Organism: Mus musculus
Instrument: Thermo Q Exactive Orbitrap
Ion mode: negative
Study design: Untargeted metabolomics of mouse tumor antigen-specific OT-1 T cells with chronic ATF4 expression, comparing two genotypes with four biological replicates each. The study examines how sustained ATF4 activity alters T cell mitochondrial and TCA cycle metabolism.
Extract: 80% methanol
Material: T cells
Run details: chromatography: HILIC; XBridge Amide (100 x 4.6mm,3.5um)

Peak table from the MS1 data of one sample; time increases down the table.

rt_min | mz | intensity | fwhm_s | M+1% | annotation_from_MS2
3.17 | 112.986 | 9.4e6 | 8 | 2 |
3.17 | 241.217 | 8.1e6 | 7 | 15 |
3.17 | 239.202 | 1.6e6 | 7 | 15 |
3.17 | 118.904 | 1.3e6 | 8 | - |
3.17 | 116.907 | 1.3e6 | 8 | - |
3.17 | 160.897 | 1.0e6 | 8 | - |
3.17 | 162.894 | 1.0e6 | 8 | - |
3.17 | 488.238 | 6.2e5 | 7 | 23 |
3.17 | 68.996 | 4.8e5 | 8 | - |
3.20 | 227.202 | 1.2e7 | 7 | 14 |
3.20 | 445.187 | 8.2e6 | 7 | 25 |
3.20 | 165.056 | 1.7e6 | 8 | 12 |
3.20 | 428.172 | 5.7e5 | 7 | - |
3.20 | 421.143 | 5.6e5 | 7 | - |
3.20 | 120.901 | 4.7e5 | 8 | - |
3.23 | 126.905 | 3.3e6 | 10 | - |
3.23 | 297.244 | 1.9e6 | 10 | 21 |
3.23 | 213.186 | 1.6e6 | 8 | 14 |
3.23 | 225.186 | 1.4e6 | 7 | 14 |
3.28 | 199.170 | 2.8e6 | 8 | 12 |
3.28 | 138.020 | 1.9e6 | 8 | 6 |
3.31 | 89.025 | 2.4e7 | 12 | 3 |
3.31 | 269.212 | 1.6e6 | 10 | 15 |
3.31 | 299.259 | 1.3e6 | 10 | 18 |
3.31 | 461.182 | 1.3e6 | 8 | 25 |
3.34 | 61.018 | 1.0e6 | 59 | - |
3.37 | 121.030 | 2.2e6 | 19 | - |
3.37 | 185.155 | 7.1e5 | 7 | - |
3.40 | 75.009 | 7.8e5 | 47 | - |
3.42 | 137.024 | 8.4e6 | 8 | 7 |
3.42 | 269.139 | 1.6e6 | 8 | 12 |
3.42 | 417.156 | 6.1e5 | 17 | 23 |
3.45 | 447.134 | 4.8e6 | 9 | 19 |
3.45 | 171.139 | 1.8e6 | 8 | 11 |
3.45 | 271.228 | 9.3e5 | 12 | 16 |
3.45 | 231.135 | 6.1e5 | 7 | - |
3.51 | 758.585 | 8.7e5 | 8 | 54 |
3.54 | 157.123 | 4.0e6 | 9 | 8 |
3.54 | 248.080 | 2.1e6 | 9 | 21 |
3.54 | 477.177 | 7.9e5 | 17 | 28 |
3.65 | 263.129 | 1.7e6 | 8 | 16 |
3.65 | 213.150 | 5.2e5 | 8 | 15 |
3.68 | 143.108 | 6.5e5 | 10 | - |
3.68 | 840.583 | 4.9e5 | 7 | 46 |
3.68 | 244.138 | 4.5e5 | 7 | 15 |
3.71 | 844.614 | 6.6e5 | 8 | 48 |
3.74 | 253.144 | 3.7e6 | 7 | 14 |
3.74 | 818.596 | 1.8e6 | 8 | 45 |
3.74 | 722.517 | 8.3e5 | 7 | 43 |
3.74 | 816.580 | 7.0e5 | 7 | 49 |
3.74 | 61.988 | 6.6e5 | 5 | - |
3.76 | 790.567 | 1.4e6 | 7 | 47 |
3.76 | 766.545 | 5.7e5 | 8 | 43 |
3.76 | 792.583 | 5.4e5 | 8 | 44 |
3.79 | 764.554 | 6.0e5 | 7 | - |
3.82 | 129.056 | 1.2e7 | 28 | 6 |
3.82 | 249.113 | 6.0e6 | 8 | 15 |
3.82 | 270.207 | 7.1e5 | 7 | 19 |
3.85 | 242.176 | 2.6e7 | 5 | 14 |
3.85 | 135.045 | 6.4e6 | 10 | 8 |
3.85 | 165.056 | 4.1e6 | 10 | 8 |
3.85 | 329.190 | 1.9e6 | 5 | 19 |
3.85 | 278.153 | 1.4e6 | 7 | 15 |
3.85 | 149.061 | 1.2e6 | 12 | 9 |
3.85 | 285.126 | 9.4e5 | 5 | 19 |
3.85 | 171.103 | 8.3e5 | 27 | 9 |
3.85 | 554.348 | 7.5e5 | 5 | 32 |
3.85 | 357.156 | 6.9e5 | 5 | - |
3.85 | 307.112 | 6.1e5 | 5 | - |
3.85 | 498.289 | 5.9e5 | 5 | - |
3.85 | 205.087 | 4.8e5 | 7 | - |
3.87 | 228.160 | 2.0e6 | 10 | 12 |
3.96 | 130.087 | 5.0e7 | 88 | 0 |
3.96 | 89.025 | 2.4e7 | 7 | - |
3.96 | 116.072 | 1.7e7 | 90 | - | C5H10NO2-
3.98 | 75.009 | 8.3e5 | 20 | - |
4.01 | 89.025 | 2.7e7 | 7 | - |
4.04 | 119.035 | 5.4e6 | 18 | - |
4.04 | 88.041 | 9.8e5 | 74 | - | C3H6NO2-
4.10 | 121.029 | 4.3e7 | 44 | - |
4.12 | 89.025 | 2.7e7 | 7 | - |
4.15 | 75.009 | 8.2e5 | 22 | - |
4.18 | 89.025 | 2.8e7 | 8 | - |
4.18 | 141.017 | 4.3e6 | 27 | - |
4.18 | 122.033 | 3.3e6 | 44 | 3 |
4.18 | 61.988 | 1.7e6 | 8 | - |
4.21 | 119.035 | 5.9e6 | 8 | - |
4.21 | 214.145 | 4.8e5 | 25 | 16 |
4.23 | 129.019 | 6.3e5 | 38 | 5 |
4.29 | 87.009 | 6.0e5 | 140 | - |
4.29 | 146.966 | 4.8e5 | 22 | - |
4.32 | 89.025 | 2.7e7 | 9 | 3 |
4.32 | 88.041 | 1.0e6 | 29 | - | C3H6NO2-
4.38 | 61.018 | 9.1e5 | 15 | - |
4.38 | 197.808 | 6.1e5 | 17 | - |
4.58 | 89.025 | 2.7e7 | 39 | - |
4.60 | 60.017 | 2.0e6 | 14 | - |
4.72 | 119.035 | 5.9e6 | 62 | - |
4.72 | 90.028 | 8.3e5 | 15 | - |
4.92 | 142.051 | 7.3e5 | 162 | - |
